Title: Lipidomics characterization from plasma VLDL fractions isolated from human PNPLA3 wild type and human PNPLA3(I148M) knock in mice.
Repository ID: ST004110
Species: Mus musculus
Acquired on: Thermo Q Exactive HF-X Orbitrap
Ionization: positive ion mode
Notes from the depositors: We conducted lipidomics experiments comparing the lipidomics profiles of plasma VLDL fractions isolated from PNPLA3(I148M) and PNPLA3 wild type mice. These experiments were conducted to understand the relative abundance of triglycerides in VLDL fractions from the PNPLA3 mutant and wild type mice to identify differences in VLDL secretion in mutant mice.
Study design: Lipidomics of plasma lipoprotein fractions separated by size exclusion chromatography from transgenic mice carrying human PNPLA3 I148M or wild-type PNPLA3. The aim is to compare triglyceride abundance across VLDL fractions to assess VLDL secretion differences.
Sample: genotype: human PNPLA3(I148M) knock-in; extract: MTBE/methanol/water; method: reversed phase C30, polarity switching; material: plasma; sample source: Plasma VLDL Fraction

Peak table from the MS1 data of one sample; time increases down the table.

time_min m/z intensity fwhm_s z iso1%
24.97 320.1466 1.1e5 10 - -
24.99 229.1048 1.9e5 67 - -
24.99 246.1203 1.9e5 22 - -
24.99 744.6740 1.8e5 25 - -
24.99 257.1361 1.8e5 140 - -
24.99 295.1514 1.5e5 5 - -
24.99 380.2775 1.4e5 8 - -
24.99 276.1568 1.3e5 11 - -
25.00 751.6330 2.7e5 143 - -
25.00 365.1360 2.7e5 146 - -
25.00 272.1857 1.5e5 9 - -
25.00 1071.9404 1.3e5 18 - -
25.00 440.3143 1.3e5 6 - -
25.01 437.1935 3.0e5 144 - -
25.01 542.4267 2.2e5 245 - -
25.01 340.3323 2.2e5 146 - -
25.01 286.2377 2.0e5 116 - -
25.01 313.9963 1.8e5 104 - -
25.01 801.4947 1.7e5 12 - -
25.01 279.1573 1.6e5 11 - -
25.01 266.1474 1.5e5 23 - -
25.01 225.2074 1.3e5 8 - -
25.03 757.6936 1.6e5 16 - -
25.03 362.9263 1.5e5 4 - -
25.04 1050.1339 1.8e5 11 - -
25.06 216.1457 1.5e5 9 - -
25.06 293.2085 1.5e5 13 - -
25.06 235.1915 1.5e5 14 - -
25.07 214.2166 1.4e5 6 - -
25.07 466.3757 1.4e5 13 - -
25.07 321.1665 1.3e5 15 - -
25.07 245.1608 1.2e5 4 - -
25.09 518.2601 1.8e5 31 - -
25.09 361.0335 1.1e5 7 - -
25.10 735.6382 1.8e5 52 - -
25.10 297.1922 1.7e5 24 - -
25.10 453.3253 1.7e5 52 - -
25.10 1154.1516 1.6e5 7 - -
25.10 327.2020 1.3e5 9 - -
25.10 424.2820 1.3e5 10 - -
25.12 263.0815 2.0e5 12 - -
25.12 203.1504 1.7e5 13 - -
25.12 419.3152 1.5e5 10 - -
25.12 233.1011 1.4e5 18 - -
25.13 668.6183 1.9e5 11 - -
25.13 309.1668 1.7e5 5 - -
25.13 563.5340 1.3e5 6 - -
25.13 238.1163 1.2e5 6 - -
25.13 375.3068 1.2e5 7 - -
25.15 679.6351 2.3e5 27 - -
25.15 740.7015 1.7e5 14 - -
25.15 689.6439 1.6e5 11 - -
25.15 357.1520 1.6e5 25 - -
25.15 335.9781 1.5e5 11 - -
25.15 725.6881 1.5e5 6 - -
25.15 211.1442 1.4e5 9 - -
25.15 365.1551 1.4e5 12 - -
25.15 475.3934 1.1e5 5 - -
25.16 204.1595 2.1e5 151 - -
25.16 510.4045 2.1e5 30 - -
25.16 667.6628 1.7e5 27 - -
25.16 669.6283 1.6e5 13 - -
25.16 272.1858 1.5e5 9 - -
25.16 281.2336 1.4e5 9 - -
25.16 444.1865 1.4e5 8 - -
25.17 313.1167 3.0e5 152 - -
25.17 378.3213 2.0e5 17 - -
25.19 638.6277 1.5e5 12 - -
25.20 766.7172 2.6e5 148 - -
25.20 320.2559 1.8e5 6 - -
25.20 432.2385 1.6e5 5 - -
25.20 965.0367 1.5e5 9 - -
25.22 740.5778 2.5e5 130 - -
25.22 315.2149 1.4e5 7 - -
25.23 261.2424 1.9e5 136 - -
25.23 477.4785 1.6e5 8 - -
25.25 240.1706 2.3e5 246 - -
25.25 1127.1244 2.1e5 21 - -
25.25 658.5107 1.8e5 11 - -
25.25 218.1081 1.5e5 10 - -
25.26 219.1451 2.9e5 251 - -
25.28 369.2978 2.9e5 35 - -
25.28 571.4619 1.9e5 32 - -
25.31 385.2926 3.3e5 20 - -
25.31 241.0697 2.9e5 13 - -
25.31 309.2282 2.7e5 19 - -
25.31 311.2077 2.6e5 18 - -
25.31 413.3237 2.6e5 15 - -
25.31 429.3190 2.4e5 42 - -
25.31 248.1121 2.3e5 36 - -
25.31 261.1962 2.1e5 66 - -
25.31 316.1728 2.0e5 4 - -
25.31 275.1467 1.8e5 31 - -
25.31 245.1608 1.5e5 6 - -
25.31 369.2614 1.4e5 13 - -
25.32 281.1594 3.1e5 8 - -
25.32 217.1198 3.1e5 19 - -
25.32 207.1493 3.0e5 13 - -
25.32 282.1174 2.9e5 29 - -
25.32 297.1922 2.8e5 10 - -
25.32 212.1758 2.7e5 23 - -
25.32 251.1252 2.1e5 22 - -
25.32 257.1143 2.1e5 8 - -
25.32 323.2441 1.5e5 3 - -
25.34 249.1336 2.9e5 11 - -
25.34 271.1764 2.9e5 17 - -
25.34 293.2699 2.7e5 50 - -
25.34 347.1938 2.1e5 6 - -
25.34 279.1439 2.1e5 113 - -
25.34 243.0913 2.1e5 14 - -
25.34 343.2341 2.0e5 4 - -
25.35 276.1567 3.3e5 8 - -
25.35 255.1450 3.1e5 11 - -
25.35 210.1603 3.1e5 20 - -
25.35 218.1263 2.9e5 4 - -
25.35 335.1441 2.9e5 4 - -
25.35 238.1297 2.8e5 10 - -
25.35 498.9016 2.8e5 4 - -
25.35 280.1388 2.8e5 4 - -
25.35 342.1882 2.8e5 6 - -
25.35 365.2293 2.7e5 16 - -
25.35 263.2230 2.6e5 6 - -
25.35 241.1295 2.6e5 226 - -
25.35 387.2103 2.5e5 4 - -
25.35 289.2386 2.5e5 16 - -
25.35 220.1193 2.4e5 13 - -
25.35 305.1573 2.3e5 20 - -
25.35 265.1324 2.1e5 9 - -
25.35 307.2130 2.0e5 15 - -
25.35 395.2402 2.0e5 5 - -
25.35 343.2092 1.9e5 7 - -
25.36 256.1404 3.4e5 12 - -
25.36 277.2023 3.3e5 18 - -
25.36 307.1764 3.1e5 7 - -
25.36 212.1145 3.1e5 4 - -
25.36 393.1992 3.1e5 7 - -
25.36 278.1975 3.1e5 8 - -
25.36 277.1657 3.1e5 16 - -
25.36 201.1712 3.0e5 29 - -
25.36 245.1070 2.9e5 19 - -
25.36 322.1619 2.9e5 9 - -
25.36 305.1970 2.9e5 7 - -
25.36 263.1495 2.8e5 20 - -
25.36 291.2178 2.8e5 25 - -
25.36 247.1918 2.8e5 10 - -
25.36 276.1453 2.7e5 6 - -
25.36 247.0779 2.7e5 5 - -
25.36 265.1408 2.6e5 9 - -
25.36 330.1885 2.6e5 8 - -
25.36 296.1714 2.5e5 5 - -
25.36 391.2448 2.4e5 4 - -
25.36 340.9319 2.4e5 4 - -
25.36 264.1452 2.2e5 6 - -
25.36 349.1603 2.2e5 6 - -
25.36 252.1087 2.1e5 15 - -
25.36 222.1714 1.9e5 15 - -
25.36 317.1934 1.9e5 38 - -
25.36 208.1445 1.9e5 5 - -
25.36 330.1668 1.9e5 13 - -
25.36 275.1864 1.9e5 17 - -
25.36 319.1501 1.8e5 7 - -
25.36 294.1924 1.8e5 13 - -
25.36 303.2542 1.7e5 20 - -
25.38 451.2033 3.2e5 4 - -
25.38 399.2102 3.1e5 5 - -
25.38 372.1991 3.1e5 4 - -
25.38 262.1295 3.1e5 5 - -
25.38 349.2097 3.0e5 6 - -
25.38 308.1828 3.0e5 11 - -
25.38 384.1990 2.8e5 6 - -
25.38 283.1513 2.8e5 7 - -
25.38 340.2090 2.1e5 20 - -
25.38 379.2451 1.7e5 11 - -
25.39 280.0966 3.4e5 20 - -
25.39 251.1615 3.3e5 13 - -
25.39 396.1991 3.3e5 7 - -
25.39 219.1605 3.3e5 14 - -
25.39 264.1818 3.2e5 9 - -
25.39 333.2032 3.2e5 11 - -
25.39 377.2046 3.1e5 6 - -
25.39 291.1813 3.0e5 7 - -
25.39 335.1825 3.0e5 14 - -
25.39 205.0750 2.9e5 13 - -
25.39 266.1610 2.9e5 12 - -
25.39 336.1775 2.9e5 6 - -
25.39 324.1777 2.9e5 12 - -
25.39 250.1296 2.8e5 13 - -
25.39 365.1549 2.7e5 6 - -
25.39 256.0870 2.7e5 17 - -
25.39 282.1923 2.7e5 18 - -
25.39 423.2095 2.7e5 6 - -
25.39 348.1778 2.6e5 6 - -
25.39 435.2085 2.6e5 6 - -
25.39 392.9940 2.6e5 7 - -
25.39 350.1934 2.5e5 7 - -
25.39 417.2210 2.4e5 4 - -
25.39 217.1659 2.4e5 23 - -
25.39 232.1546 2.3e5 77 - -
25.39 289.1404 2.3e5 8 - -
25.39 369.2246 2.3e5 14 - -
25.39 421.2305 2.1e5 8 - -
25.39 387.3231 2.1e5 16 - -
25.39 377.2291 2.0e5 7 - -
25.39 285.1922 2.0e5 27 - -
25.39 333.1661 2.0e5 7 - -
25.39 423.2465 2.0e5 7 - -
25.39 278.2338 2.0e5 7 - -
25.39 393.2361 1.8e5 12 - -
25.41 210.1433 3.4e5 10 - -
25.41 230.1864 3.3e5 11 - -
25.41 403.3180 3.3e5 11 - -
25.41 233.1398 3.2e5 12 - -
25.41 249.2074 3.2e5 15 - -
25.41 321.2395 3.1e5 35 - -
25.41 363.2138 3.1e5 13 - -
25.41 236.1507 3.1e5 14 - -
25.41 347.2188 3.0e5 8 - -
25.41 319.1877 3.0e5 13 - -
25.41 263.1614 2.9e5 11 - -
25.41 261.1711 2.9e5 13 - -
25.41 339.2504 2.9e5 24 - -
25.41 469.2519 2.8e5 5 - -
25.41 273.0856 2.8e5 11 - -
25.41 325.2344 2.8e5 25 - -
25.41 250.1662 2.7e5 17 - -
25.41 437.2254 2.7e5 6 - -
25.41 366.2250 2.6e5 6 - -
25.41 277.1771 2.6e5 14 - -
25.41 363.2502 2.5e5 14 - -
25.41 334.1984 2.5e5 8 - -
25.41 397.2311 2.4e5 6 - -
25.41 309.2396 2.4e5 35 - -
25.41 459.2310 2.4e5 3 - -
25.41 299.2079 2.4e5 14 - -
25.41 305.2447 2.4e5 15 - -
25.41 243.0194 2.3e5 14 - -
25.41 327.2138 2.2e5 28 - -
25.41 257.1972 2.2e5 19 - -
25.41 303.1927 2.1e5 12 - -
25.41 317.2447 2.1e5 9 - -
25.41 203.1290 1.9e5 7 - -
25.41 373.9630 1.7e5 12 - -
25.41 319.2603 1.6e5 17 - -
25.42 289.1160 3.4e5 20 - -
25.42 322.1984 2.4e5 11 - -
25.42 233.1761 2.4e5 14 - -
25.42 296.2078 2.0e5 16 - -
25.44 401.3023 1.7e5 12 - -
25.44 291.1673 1.5e5 5 - -
25.44 248.1351 1.4e5 8 - -
25.46 268.2132 2.0e5 9 - -
25.46 297.2285 1.3e5 6 - -
25.46 289.1769 1.3e5 4 - -
25.46 290.1971 1.2e5 16 - -
25.47 234.1348 3.1e5 16 - -
25.47 216.1457 2.9e5 19 - -
25.47 240.1823 2.9e5 27 - -
25.47 355.2453 2.1e5 26 - -
25.47 271.2128 2.0e5 7 - -
25.47 384.2868 1.8e5 10 - -
25.47 277.1282 1.4e5 15 - -
25.49 273.1921 2.8e5 23 - -
25.49 220.1557 2.2e5 8 - -
25.49 254.1975 1.9e5 19 - -
25.49 247.1765 1.8e5 15 - -
25.49 259.1765 1.6e5 16 - -
25.49 204.1242 1.6e5 15 - -
25.49 241.1770 1.4e5 25 - -
25.49 308.2078 1.3e5 7 - -
25.50 349.2709 2.8e5 12 - -
25.50 360.1579 2.3e5 13 - -
25.50 316.1508 2.2e5 16 - -
25.50 230.1612 2.1e5 16 - -
25.50 231.1816 1.4e5 13 - -
25.50 317.1831 1.4e5 16 - -
25.50 303.2179 1.3e5 13 - -
25.50 224.1144 1.3e5 16 - -
25.50 309.1303 1.1e5 17 - -
25.52 259.1875 3.3e5 13 - -
25.52 321.1781 2.2e5 12 - -
25.53 573.9003 2.8e5 10 - -
25.53 208.1445 1.2e5 12 - -
25.53 371.2152 1.2e5 11 - -
25.53 224.8443 1.1e5 10 - -
25.53 362.2043 9.3e4 9 - -
25.55 252.2263 1.7e5 21 - -
25.55 385.2308 1.2e5 14 - -
25.55 257.1361 9.4e4 5 - -
25.56 383.2514 2.3e5 14 - -
25.56 359.2151 2.3e5 12 - -
25.56 201.0084 1.8e5 11 - -
25.56 224.0118 1.3e5 18 - -
25.56 351.1886 1.2e5 14 - -
25.56 341.2043 1.1e5 15 - -
25.56 328.2091 1.1e5 15 - -
25.56 345.1777 8.5e4 12 - -
25.58 246.1754 2.8e5 16 - -
25.58 314.1930 2.4e5 16 - -
25.58 333.2759 1.7e5 24 - -
25.58 272.1834 1.6e5 16 - -
25.58 297.1218 1.0e5 5 - -
25.58 233.1144 9.7e4 21 - -
25.58 246.1695 9.6e4 7 - -
25.59 214.1664 1.6e5 23 - -
25.59 363.1883 1.2e5 9 - -
25.61 274.1656 2.1e5 13 - -
25.61 244.0857 1.4e5 15 - -
25.61 228.1649 1.3e5 21 - -
25.61 231.1567 1.2e5 17 - -
25.62 254.2055 1.2e5 17 - -
25.62 287.1719 9.4e4 13 - -
25.64 294.1671 3.2e5 17 - -
25.64 285.2032 2.0e5 24 - -
25.64 367.2201 1.8e5 19 - -
25.64 225.2315 1.3e5 7 - -
25.64 220.9347 1.2e5 47 - -
25.64 300.1775 9.5e4 8 - -
25.64 308.1265 9.2e4 12 - -
25.65 302.1932 3.1e5 17 - -
25.65 301.1977 2.7e5 14 - -
25.65 248.1617 2.0e5 14 - -
25.65 260.1830 1.6e5 12 - -
25.65 296.1828 1.6e5 20 - -
25.65 261.1667 1.3e5 11 - -
25.65 324.2138 1.1e5 15 - -
25.65 245.0811 1.1e5 27 - -
25.67 227.1973 1.9e5 18 - -
25.67 225.0550 9.0e4 31 - -
25.70 369.2358 1.0e5 15 - -
25.70 296.1912 1.0e5 20 - -
25.70 262.1212 9.4e4 9 - -
25.72 208.1556 1.1e5 26 - -
25.72 221.1510 1.0e5 12 - -
25.72 231.0635 9.5e4 6 - -
25.73 296.1093 1.8e5 15 - -
25.73 368.2039 8.4e4 6 - -
25.75 399.2442 2.4e5 15 - -
25.75 316.0016 2.3e5 23 - -
25.75 204.0553 1.3e5 17 - -
25.75 376.1638 1.2e5 15 - -
25.75 291.1771 8.5e4 45 - -
25.76 296.9706 2.3e5 29 - -
25.76 239.1610 1.4e5 40 - -
25.76 337.2093 1.3e5 26 - -
25.77 220.0696 2.7e5 16 - -
25.77 323.9314 1.6e5 34 - -
25.79 351.1284 3.0e5 25 - -
25.79 247.0497 2.3e5 24 - -
25.79 250.1038 2.0e5 23 - -
25.79 228.0735 1.7e5 27 - -
25.79 212.1139 1.4e5 18 - -
25.79 353.1237 1.1e5 22 - -
25.79 246.0520 8.7e4 22 - -
25.82 214.0499 1.2e5 22 - -
25.83 226.0499 1.1e5 36 - -
25.88 209.0428 1.1e5 28 - -
25.91 350.8924 9.2e4 31 - -
25.96 418.8798 8.4e4 36 - -
26.08 225.0655 2.2e5 42 - -
26.23 224.0680 1.1e5 55 - -
26.34 417.1755 1.9e5 45 1 21
26.38 371.1698 1.2e5 52 - -
26.38 256.0866 1.2e5 5 - -
